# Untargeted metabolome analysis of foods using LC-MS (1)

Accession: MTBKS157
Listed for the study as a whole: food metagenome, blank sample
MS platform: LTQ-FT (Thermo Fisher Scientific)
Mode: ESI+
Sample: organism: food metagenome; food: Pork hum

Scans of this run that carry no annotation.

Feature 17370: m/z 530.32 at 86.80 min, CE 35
* 389.36(100)
* 512.25(7)

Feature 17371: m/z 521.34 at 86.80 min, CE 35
* 183.99(90)
* 185.09(11)
* 502.47(100)
* 503.45(70)

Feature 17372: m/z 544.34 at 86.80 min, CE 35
* 184.16(15)
* 287.35(4)
* 361.25(6)
* 441.29(4)
* 527.44(88)
* 528.39(100)

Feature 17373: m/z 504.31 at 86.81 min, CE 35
* 261.29(2)
* 272.11(3)
* 290.15(4)
* 307.74(2)
* 363.20(21)
* 364.41(32)
* 426.35(4)
* 444.39(9)
* 463.62(2)
* 486.32(50)
* 487.32(100)

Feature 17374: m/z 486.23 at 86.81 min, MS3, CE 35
* 155.03(8)
* 210.19(7)
* 242.13(9)
* 245.45(10)
* 261.33(17)
* 271.29(43)
* 289.42(100)
* 291.94(3)
* 332.42(22)
* 359.19(5)
* 425.45(8)
* 443.24(71)
* 468.24(8)
* 484.28(9)

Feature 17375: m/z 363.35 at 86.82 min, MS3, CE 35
* 109.16(4)
* 130.78(4)
* 135.15(3)
* 149.15(9)
* 159.14(8)
* 161.30(3)
* 173.15(3)
* 197.23(8)
* 205.31(15)
* 227.31(7)
* 271.14(100)
* 273.29(15)
* 289.46(10)
* 297.18(5)

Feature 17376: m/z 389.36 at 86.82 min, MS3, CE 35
* 118.95(73)
* 121.03(83)
* 135.10(66)
* 145.10(100)
* 147.10(92)
* 173.10(83)
* 175.20(78)
* 185.23(83)
* 188.99(55)
* 199.16(82)
* 203.22(56)
* 215.23(61)
* 259.35(67)
* 297.37(86)

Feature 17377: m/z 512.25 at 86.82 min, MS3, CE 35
* 155.03(9)
* 221.24(15)
* 248.38(75)
* 287.46(7)
* 297.18(23)
* 315.27(8)
* 322.21(17)
* 361.16(23)
* 381.79(14)
* 469.34(100)
* 494.88(8)

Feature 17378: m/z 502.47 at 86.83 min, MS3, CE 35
* 163.00(2)
* 181.13(2)
* 264.43(2)
* 277.36(3)
* 307.20(2)
* 321.53(4)
* 443.35(100)
* 444.36(46)

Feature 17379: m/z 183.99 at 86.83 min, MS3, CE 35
* 60.08(35)
* 85.93(100)
* 124.89(26)
* 165.67(11)

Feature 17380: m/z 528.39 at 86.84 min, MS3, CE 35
* 161.00(7)
* 181.28(38)
* 182.11(37)
* 183.10(22)
* 205.11(20)
* 242.41(17)
* 269.39(30)
* 287.42(56)
* 371.26(19)
* 374.41(19)
* 378.00(6)
* 399.64(14)
* 441.36(100)
* 500.52(42)

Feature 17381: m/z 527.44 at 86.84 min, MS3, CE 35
* 173.04(14)
* 174.99(7)
* 181.03(100)
* 182.16(17)
* 187.41(24)
* 230.33(6)
* 235.03(12)
* 270.00(7)
* 271.39(12)
* 468.48(93)
* 471.60(19)

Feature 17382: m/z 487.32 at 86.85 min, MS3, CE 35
* 162.96(9)
* 184.89(8)
* 261.31(13)
* 270.90(13)
* 272.26(30)
* 285.14(9)
* 289.44(34)
* 290.30(78)
* 298.43(8)
* 305.42(12)
* 333.33(35)
* 361.18(14)
* 444.34(100)
* 469.42(18)

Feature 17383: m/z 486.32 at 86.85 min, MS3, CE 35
* 190.46(6)
* 244.32(29)
* 270.81(22)
* 287.81(19)
* 289.35(14)
* 417.21(25)
* 443.35(100)
* 457.24(28)
* 468.38(17)

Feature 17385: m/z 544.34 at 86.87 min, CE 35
* 184.06(14)
* 526.39(100)

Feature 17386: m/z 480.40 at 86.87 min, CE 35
* 157.04(5)
* 161.16(11)
* 189.29(8)
* 245.41(8)
* 255.24(15)
* 297.07(7)
* 301.15(20)
* 319.44(5)
* 323.03(6)
* 337.50(8)
* 339.43(100)
* 375.55(6)
* 420.45(6)
* 461.98(21)

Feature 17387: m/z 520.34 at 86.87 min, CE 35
* 183.99(100)
* 185.07(13)
* 502.45(95)
* 503.40(83)

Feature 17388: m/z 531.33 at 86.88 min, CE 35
* 389.40(31)
* 390.35(100)
* 513.38(6)

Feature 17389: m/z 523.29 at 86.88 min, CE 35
* 184.02(3)
* 264.13(3)
* 337.34(3)
* 338.27(15)
* 418.27(3)
* 505.13(100)

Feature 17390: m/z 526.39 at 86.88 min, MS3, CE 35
* 180.89(100)
* 199.04(9)
* 235.01(4)
* 241.25(5)
* 267.54(7)
* 269.25(34)
* 275.18(12)
* 287.38(6)
* 336.40(8)
* 467.36(38)

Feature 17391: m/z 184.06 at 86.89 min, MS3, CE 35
* 59.94(14)
* 70.97(18)
* 85.98(100)
* 124.89(36)
* 166.13(6)

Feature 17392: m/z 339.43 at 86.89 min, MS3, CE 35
* 107.19(19)
* 110.92(28)
* 135.25(11)
* 149.30(9)
* 177.24(67)
* 247.32(100)
* 265.12(62)

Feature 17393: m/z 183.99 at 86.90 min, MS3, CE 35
* 86.02(100)
* 125.08(26)

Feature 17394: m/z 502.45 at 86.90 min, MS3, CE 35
* 166.18(3)
* 180.94(3)
* 319.41(4)
* 443.30(100)
* 444.33(23)

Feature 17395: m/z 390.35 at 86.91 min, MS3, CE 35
* 132.24(77)
* 132.99(68)
* 144.92(78)
* 159.12(53)
* 161.13(55)
* 172.16(77)
* 186.03(100)
* 210.14(51)
* 214.12(58)
* 216.35(58)
* 258.65(45)
* 304.44(62)
* 316.39(81)
* 372.72(70)

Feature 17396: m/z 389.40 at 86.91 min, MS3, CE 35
* 119.02(100)
* 128.97(53)
* 133.03(94)
* 145.04(87)
* 147.23(70)
* 171.08(63)
* 173.17(71)
* 184.98(49)
* 201.29(59)
* 213.26(55)
* 217.28(56)
* 227.24(48)
* 297.14(61)
* 315.27(58)

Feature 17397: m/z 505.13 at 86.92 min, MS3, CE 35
* 154.90(36)
* 242.87(8)
* 245.23(27)
* 246.24(50)
* 263.20(74)
* 264.22(100)
* 293.10(7)
* 321.07(13)
* 348.13(13)
* 417.17(18)
* 418.35(90)
* 445.47(10)
* 476.28(20)
* 477.44(18)

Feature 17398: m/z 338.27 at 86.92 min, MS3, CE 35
* 107.66(16)
* 122.12(13)
* 132.31(31)
* 146.09(19)
* 147.24(17)
* 164.08(26)
* 173.98(61)
* 176.21(49)
* 177.02(11)
* 178.85(14)
* 185.83(41)
* 218.21(35)
* 246.14(19)
* 320.25(100)

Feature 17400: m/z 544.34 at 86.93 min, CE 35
* 184.02(12)
* 526.40(100)

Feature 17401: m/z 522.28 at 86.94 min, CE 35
* 184.15(5)
* 245.36(2)
* 263.29(5)
* 337.36(17)
* 417.10(6)
* 504.16(100)

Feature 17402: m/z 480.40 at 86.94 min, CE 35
* 147.10(18)
* 175.12(17)
* 189.09(22)
* 203.24(11)
* 223.39(11)
* 227.04(11)
* 240.98(14)
* 283.08(22)
* 295.20(17)
* 301.10(36)
* 308.69(12)
* 319.34(32)
* 322.91(16)
* 339.41(100)

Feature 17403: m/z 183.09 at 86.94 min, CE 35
* 128.93(11)
* 146.85(52)
* 164.98(100)

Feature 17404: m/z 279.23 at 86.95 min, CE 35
* 109.03(14)
* 123.02(20)
* 137.05(21)
* 151.19(15)
* 165.12(13)
* 173.14(13)
* 177.16(11)
* 191.09(18)
* 195.12(27)
* 205.03(16)
* 209.26(35)
* 223.21(29)
* 243.30(82)
* 261.32(100)

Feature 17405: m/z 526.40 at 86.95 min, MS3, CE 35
* 137.61(4)
* 170.77(5)
* 181.10(82)
* 184.25(3)
* 203.15(3)
* 234.84(27)
* 269.25(100)
* 306.48(9)
* 331.16(9)
* 386.62(12)
* 467.36(83)

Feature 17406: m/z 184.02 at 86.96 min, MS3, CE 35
* 60.06(48)
* 86.00(100)
* 124.98(76)

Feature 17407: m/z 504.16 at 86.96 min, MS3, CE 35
* 151.19(2)
* 155.08(15)
* 210.76(3)
* 241.90(5)
* 245.28(30)
* 263.25(100)
* 292.94(5)
* 350.48(8)
* 361.10(3)
* 417.18(44)
* 443.52(5)
* 444.20(9)
* 476.36(12)
* 486.39(4)

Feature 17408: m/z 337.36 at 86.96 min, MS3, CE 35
* 108.95(13)
* 111.19(13)
* 118.84(11)
* 135.08(24)
* 145.13(48)
* 153.05(20)
* 175.15(11)
* 193.15(34)
* 221.02(40)
* 245.42(29)
* 259.36(15)
* 263.36(44)
* 301.50(33)
* 319.31(100)

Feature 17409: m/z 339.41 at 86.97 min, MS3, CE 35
* 137.18(13)
* 208.93(14)
* 219.45(7)
* 247.23(44)
* 265.42(100)
* 304.68(19)

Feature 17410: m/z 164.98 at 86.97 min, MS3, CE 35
* 111.04(3)
* 120.85(2)
* 128.94(29)
* 146.91(100)

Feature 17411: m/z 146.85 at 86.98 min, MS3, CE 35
* 68.79(93)
* 109.31(9)
* 111.16(21)
* 127.42(42)
* 128.95(100)

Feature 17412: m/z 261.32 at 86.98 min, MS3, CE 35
* 144.95(2)
* 147.17(4)
* 149.19(3)
* 153.11(2)
* 159.18(4)
* 163.07(5)
* 187.14(4)
* 243.23(100)

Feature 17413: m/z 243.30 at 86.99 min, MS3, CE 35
* 78.98(4)
* 106.97(7)
* 131.13(10)
* 132.95(17)
* 134.93(12)
* 147.02(14)
* 149.10(10)
* 158.97(11)
* 161.07(19)
* 173.05(100)
* 187.17(13)
* 200.98(26)
* 213.06(5)
* 215.33(13)

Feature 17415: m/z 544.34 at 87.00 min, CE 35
* 184.02(16)
* 526.39(100)

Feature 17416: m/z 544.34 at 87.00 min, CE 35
* 184.06(16)
* 526.41(100)
* 527.49(60)

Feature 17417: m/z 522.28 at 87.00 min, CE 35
* 184.07(5)
* 263.32(8)
* 337.38(26)
* 417.06(7)
* 503.58(18)
* 504.30(100)

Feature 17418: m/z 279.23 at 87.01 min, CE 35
* 95.02(14)
* 122.98(21)
* 137.14(11)
* 151.02(24)
* 161.11(10)
* 164.92(19)
* 177.12(11)
* 178.95(11)
* 187.13(10)
* 195.01(21)
* 209.05(29)
* 223.12(29)
* 243.27(72)
* 261.26(100)

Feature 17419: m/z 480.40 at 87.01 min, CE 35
* 175.20(21)
* 179.19(16)
* 189.19(10)
* 193.25(23)
* 203.19(9)
* 231.25(13)
* 255.09(17)
* 269.22(25)
* 283.20(11)
* 301.30(27)
* 309.58(12)
* 311.28(9)
* 319.41(17)
* 339.37(100)

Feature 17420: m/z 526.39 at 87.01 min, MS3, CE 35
* 171.93(3)
* 181.03(100)
* 183.01(24)
* 183.95(4)
* 201.58(3)
* 203.29(15)
* 213.21(9)
* 235.15(4)
* 269.41(22)
* 287.01(4)
* 331.26(6)
* 333.63(2)
* 439.33(6)
* 467.22(13)

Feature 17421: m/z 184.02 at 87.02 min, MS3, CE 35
* 60.03(6)
* 68.78(4)
* 70.79(20)
* 85.96(100)
* 125.05(19)
* 156.87(2)

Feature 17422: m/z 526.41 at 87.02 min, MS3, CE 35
* 157.04(12)
* 165.96(4)
* 172.95(8)
* 179.21(13)
* 181.01(100)
* 181.99(14)
* 184.20(4)
* 199.20(6)
* 241.51(4)
* 269.28(12)
* 331.35(5)
* 346.39(13)
* 465.66(4)
* 467.05(8)

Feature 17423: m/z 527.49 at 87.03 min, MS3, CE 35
* 152.64(5)
* 158.15(49)
* 181.08(100)
* 182.06(32)
* 199.09(25)
* 235.10(21)
* 237.13(7)
* 242.29(36)
* 269.13(46)
* 270.68(18)
* 393.59(15)
* 402.26(12)
* 440.31(24)
* 468.13(30)

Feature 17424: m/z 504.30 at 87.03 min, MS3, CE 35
* 154.89(5)
* 177.30(3)
* 193.32(3)
* 241.87(4)
* 245.21(26)
* 263.15(100)
* 293.09(3)
* 332.42(9)
* 350.50(11)
* 361.06(4)
* 362.22(4)
* 417.17(59)
* 476.39(6)
* 486.40(7)

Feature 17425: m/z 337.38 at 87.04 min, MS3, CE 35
* 121.08(66)
* 122.94(65)
* 132.82(45)
* 137.09(72)
* 153.21(51)
* 157.22(48)
* 161.10(52)
* 171.19(59)
* 173.19(69)
* 189.26(93)
* 245.38(100)
* 261.25(54)
* 263.30(66)
* 319.20(67)

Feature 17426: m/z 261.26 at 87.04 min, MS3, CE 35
* 92.80(3)
* 94.86(4)
* 123.12(4)
* 135.05(10)
* 144.96(3)
* 147.00(5)
* 149.02(13)
* 159.17(9)
* 161.04(9)
* 163.10(14)
* 172.92(3)
* 187.13(19)
* 214.89(4)
* 243.19(100)

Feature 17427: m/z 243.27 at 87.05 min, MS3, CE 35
* 117.16(13)
* 118.97(22)
* 131.09(20)
* 145.15(31)
* 149.10(20)
* 159.06(15)
* 161.11(34)
* 163.18(12)
* 173.13(95)
* 184.85(28)
* 187.08(100)
* 201.38(28)
* 215.25(13)
* 239.78(17)

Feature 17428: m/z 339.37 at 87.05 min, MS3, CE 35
* 130.04(100)
* 149.00(35)
* 247.31(20)
* 265.11(61)

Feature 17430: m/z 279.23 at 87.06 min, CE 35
* 123.07(24)
* 136.93(21)
* 151.06(17)
* 165.07(17)
* 179.15(14)
* 181.14(13)
* 187.20(17)
* 191.12(17)
* 195.09(24)
* 205.09(13)
* 209.14(43)
* 223.10(38)
* 243.27(75)
* 261.24(100)

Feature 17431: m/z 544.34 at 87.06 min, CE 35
* 184.00(16)
* 526.40(100)
* 527.44(41)

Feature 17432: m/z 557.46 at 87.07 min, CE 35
* 369.45(4)
* 387.41(4)
* 401.47(5)
* 409.40(4)
* 413.31(4)
* 415.44(9)
* 423.44(5)
* 459.59(4)
* 465.57(4)
* 487.62(7)
* 501.62(5)
* 503.50(12)
* 521.46(79)
* 539.42(100)

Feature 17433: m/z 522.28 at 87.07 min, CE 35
* 184.04(4)
* 245.20(2)
* 263.20(6)
* 337.31(18)
* 417.21(5)
* 504.23(100)

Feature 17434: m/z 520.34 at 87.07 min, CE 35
* 184.07(54)
* 502.47(100)

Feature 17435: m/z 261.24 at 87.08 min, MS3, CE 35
* 121.06(6)
* 123.10(4)
* 141.13(3)
* 153.10(6)
* 161.05(3)
* 162.91(6)
* 177.04(3)
* 187.25(4)
* 189.01(3)
* 203.22(6)
* 217.29(3)
* 231.36(6)
* 233.20(7)
* 243.30(100)

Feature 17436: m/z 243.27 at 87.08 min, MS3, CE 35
* 80.77(8)
* 105.10(16)
* 119.00(15)
* 131.24(23)
* 133.37(8)
* 145.04(29)
* 147.14(61)
* 159.16(38)
* 161.30(56)
* 173.10(100)
* 175.24(17)
* 187.14(52)
* 201.15(41)
* 215.27(37)

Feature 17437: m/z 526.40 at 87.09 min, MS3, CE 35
* 181.03(100)
* 182.17(5)
* 192.17(7)
* 201.24(5)
* 203.06(5)
* 234.80(9)
* 270.71(5)
* 303.35(10)
* 438.48(2)
* 467.23(14)

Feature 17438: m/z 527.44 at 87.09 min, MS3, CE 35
* 156.06(9)
* 157.17(12)
* 163.06(18)
* 181.05(100)
* 181.90(22)
* 187.14(6)
* 200.95(10)
* 204.29(5)
* 234.99(15)
* 241.69(4)
* 269.46(12)
* 468.36(13)
* 514.61(8)
* 517.73(17)

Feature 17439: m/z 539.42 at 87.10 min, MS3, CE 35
* 201.30(3)
* 213.15(4)
* 381.66(3)
* 383.55(2)
* 397.59(7)
* 419.45(2)
* 447.60(2)
* 503.34(10)
* 521.56(100)

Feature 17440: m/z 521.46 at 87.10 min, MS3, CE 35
* 255.46(19)
* 297.43(8)
* 315.25(11)
* 361.57(8)
* 365.24(10)
* 391.23(10)
* 393.50(13)
* 395.31(25)
* 409.22(26)
* 419.44(9)
* 433.49(12)
* 437.32(8)
* 451.54(23)
* 503.50(100)

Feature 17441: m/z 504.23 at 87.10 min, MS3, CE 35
* 153.17(4)
* 154.95(9)
* 164.94(5)
* 179.10(5)
* 245.33(42)
* 253.15(5)
* 261.06(4)
* 263.26(100)
* 332.37(7)
* 350.52(8)
* 377.27(5)
* 417.16(46)
* 444.36(5)
* 476.25(6)

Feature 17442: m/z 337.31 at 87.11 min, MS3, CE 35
* 108.93(21)
* 123.07(7)
* 135.12(19)
* 144.72(10)
* 149.11(8)
* 164.83(17)
* 175.15(8)
* 189.05(36)
* 215.00(7)
* 263.20(45)
* 273.24(6)
* 277.24(13)
* 279.17(20)
* 319.31(100)

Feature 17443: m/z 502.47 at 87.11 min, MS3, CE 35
* 161.00(2)
* 165.91(6)
* 199.04(5)
* 227.19(2)
* 277.77(3)
* 307.15(3)
* 443.32(100)
* 484.52(2)
* 494.69(2)

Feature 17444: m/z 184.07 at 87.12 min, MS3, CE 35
* 86.01(100)
* 124.88(10)
* 166.25(9)

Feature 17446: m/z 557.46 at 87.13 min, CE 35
* 383.32(4)
* 387.40(4)
* 395.43(4)
* 401.48(4)
* 409.46(4)
* 415.45(8)
* 423.32(5)
* 429.33(3)
* 451.51(5)
* 459.41(3)
* 487.53(7)
* 503.59(10)
* 521.48(73)
* 539.48(100)

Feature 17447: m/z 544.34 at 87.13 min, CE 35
* 183.95(17)
* 526.41(100)
* 527.50(58)

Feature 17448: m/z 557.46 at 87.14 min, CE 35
* 279.32(8)
* 373.36(9)
* 387.48(13)
* 415.53(13)
* 423.50(8)
* 459.43(9)
* 473.53(11)
* 487.52(18)
* 503.51(19)
* 504.50(13)
* 521.50(88)
* 522.50(63)
* 539.56(100)
* 540.51(71)

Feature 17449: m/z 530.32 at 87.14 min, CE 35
* 389.33(100)
* 512.17(4)

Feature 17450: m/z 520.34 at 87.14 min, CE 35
* 184.00(93)
* 502.50(100)

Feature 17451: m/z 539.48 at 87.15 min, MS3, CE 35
* 377.70(2)
* 397.33(2)
* 409.32(2)
* 411.42(2)
* 427.64(3)
* 503.56(16)
* 521.46(100)

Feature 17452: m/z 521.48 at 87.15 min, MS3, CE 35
* 255.53(9)
* 267.30(8)
* 281.44(8)
* 337.31(8)
* 377.40(8)
* 379.60(13)
* 381.34(8)
* 391.28(9)
* 395.31(9)
* 423.25(17)
* 437.55(9)
* 439.49(9)
* 451.43(15)
* 503.59(100)

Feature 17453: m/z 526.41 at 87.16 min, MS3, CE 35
* 163.03(4)
* 177.30(3)
* 180.94(100)
* 184.85(5)
* 187.09(5)
* 199.03(7)
* 201.29(7)
* 203.25(12)
* 209.12(9)
* 213.19(3)
* 234.93(3)
* 245.97(9)
* 269.22(18)
* 467.47(37)

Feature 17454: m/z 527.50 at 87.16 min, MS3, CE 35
* 161.04(4)
* 181.03(100)
* 181.94(12)
* 185.23(5)
* 201.18(26)
* 235.14(39)
* 259.27(12)
* 270.51(20)
* 380.98(8)
* 411.60(7)
* 440.34(7)
* 468.34(83)

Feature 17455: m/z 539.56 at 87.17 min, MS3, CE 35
* 313.40(3)
* 343.27(2)
* 405.69(3)
* 407.49(2)
* 413.47(8)
* 419.76(2)
* 451.51(3)
* 465.31(4)
* 503.32(9)
* 521.54(100)

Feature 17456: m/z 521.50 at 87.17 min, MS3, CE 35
* 211.13(11)
* 253.36(17)
* 319.35(16)
* 333.49(12)
* 379.43(11)
* 394.72(12)
* 395.56(15)
* 405.26(16)
* 423.38(26)
* 425.36(24)
* 437.35(14)
* 439.58(12)
* 451.33(12)
* 503.60(100)

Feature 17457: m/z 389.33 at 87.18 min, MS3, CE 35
* 118.98(69)
* 120.97(81)
* 133.06(70)
* 144.91(52)
* 147.08(43)
* 149.13(53)
* 171.10(49)
* 173.12(44)
* 185.29(32)
* 189.18(40)
* 201.12(38)
* 203.24(100)
* 227.14(42)
* 297.33(87)

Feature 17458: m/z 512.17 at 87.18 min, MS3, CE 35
* 248.16(13)
* 315.22(13)
* 358.65(58)
* 414.31(11)
* 467.31(17)
* 469.49(100)

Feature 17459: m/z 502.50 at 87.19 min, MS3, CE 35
* 179.05(3)
* 180.95(4)
* 289.43(6)
* 443.42(100)

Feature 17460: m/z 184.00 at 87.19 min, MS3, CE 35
* 59.97(4)
* 85.92(100)
* 103.80(12)
* 124.94(62)

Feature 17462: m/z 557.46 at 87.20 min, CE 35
* 279.31(3)
* 317.44(5)
* 369.40(3)
* 401.51(4)
* 405.53(3)
* 415.39(8)
* 423.58(3)
* 433.41(3)
* 437.49(6)
* 473.47(4)
* 487.62(7)
* 503.54(17)
* 521.50(86)
* 539.43(100)

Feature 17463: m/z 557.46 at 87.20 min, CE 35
* 387.52(8)
* 397.37(7)
* 401.51(9)
* 409.45(7)
* 415.44(14)
* 423.39(9)
* 451.43(8)
* 487.52(13)
* 503.48(16)
* 504.56(7)
* 521.48(94)
* 522.58(59)
* 539.48(100)
* 540.47(56)

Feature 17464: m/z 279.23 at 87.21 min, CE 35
* 137.07(15)
* 138.09(10)
* 166.11(13)
* 174.07(10)
* 195.17(9)
* 196.11(19)
* 206.22(11)
* 209.11(17)
* 210.15(24)
* 223.07(20)
* 224.26(21)
* 243.18(10)
* 244.18(73)
* 262.19(100)

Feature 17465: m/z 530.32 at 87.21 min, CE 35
* 389.31(100)
* 512.19(6)

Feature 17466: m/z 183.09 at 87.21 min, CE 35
* 128.94(10)
* 146.96(48)
* 165.02(100)
